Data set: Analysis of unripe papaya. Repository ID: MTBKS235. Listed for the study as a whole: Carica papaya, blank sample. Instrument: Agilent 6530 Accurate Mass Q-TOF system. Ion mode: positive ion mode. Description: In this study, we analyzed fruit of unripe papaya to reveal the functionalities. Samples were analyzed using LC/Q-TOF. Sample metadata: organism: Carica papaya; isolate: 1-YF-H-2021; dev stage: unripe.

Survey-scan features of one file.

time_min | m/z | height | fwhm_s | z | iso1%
42.62 | 266.014 | 1.3e3 | 13 | - | -
42.62 | 296.940 | 2.4e3 | 13 | - | -
42.63 | 241.002 | 3.4e3 | 16 | - | -
42.63 | 268.946 | 1.6e3 | 9 | - | -
42.64 | 267.012 | 1.7e3 | 6 | - | -
42.64 | 153.032 | 2.8e3 | 20 | - | -
42.64 | 129.021 | 2.3e3 | 18 | - | -
42.64 | 183.962 | 2.5e3 | 9 | - | -
42.64 | 298.941 | 1.4e3 | 11 | - | -
42.66 | 337.967 | 1.9e3 | 10 | - | -
42.66 | 68.982 | 1.8e3 | 17 | - | -
42.68 | 282.028 | 2.1e3 | 12 | - | -
42.68 | 66.019 | 2.1e3 | 15 | - | -
42.68 | 267.013 | 1.3e3 | 11 | - | -
42.69 | 152.036 | 3.6e3 | 18 | - | -
42.70 | 184.970 | 2.1e3 | 4 | - | -
42.71 | 170.048 | 1.5e3 | 16 | - | -
42.72 | 169.051 | 2.0e3 | 17 | - | -
42.75 | 257.939 | 1.4e3 | 6 | - | -
42.75 | 282.030 | 1.4e3 | 5 | - | -
42.76 | 141.958 | 1.3e3 | 3 | - | -
42.76 | 256.978 | 1.4e3 | 1 | - | -
42.78 | 257.938 | 1.7e3 | 7 | - | -
42.80 | 312.917 | 2.3e3 | 10 | - | -
42.81 | 185.063 | 1.4e3 | 9 | - | -
42.84 | 256.978 | 1.8e3 | 15 | - | -
42.88 | 312.918 | 1.7e3 | 6 | - | -
42.89 | 143.958 | 2.3e3 | 31 | - | -
42.89 | 153.032 | 1.9e3 | 12 | - | -
42.90 | 99.969 | 2.0e3 | 21 | - | -
42.90 | 144.981 | 1.8e3 | 46 | - | -
42.91 | 239.965 | 4.0e3 | 28 | - | -
42.91 | 184.982 | 2.8e3 | 22 | - | -
42.91 | 261.107 | 1.3e3 | 14 | - | -
42.91 | 199.942 | 1.3e3 | 3 | - | -
42.92 | 255.940 | 1.3e3 | 10 | - | -
42.94 | 328.895 | 1.4e3 | 14 | - | -
42.94 | 239.126 | 2.3e3 | 6 | - | -
42.98 | 152.038 | 1.7e3 | 2 | - | -
42.98 | 255.938 | 1.3e3 | 3 | - | -
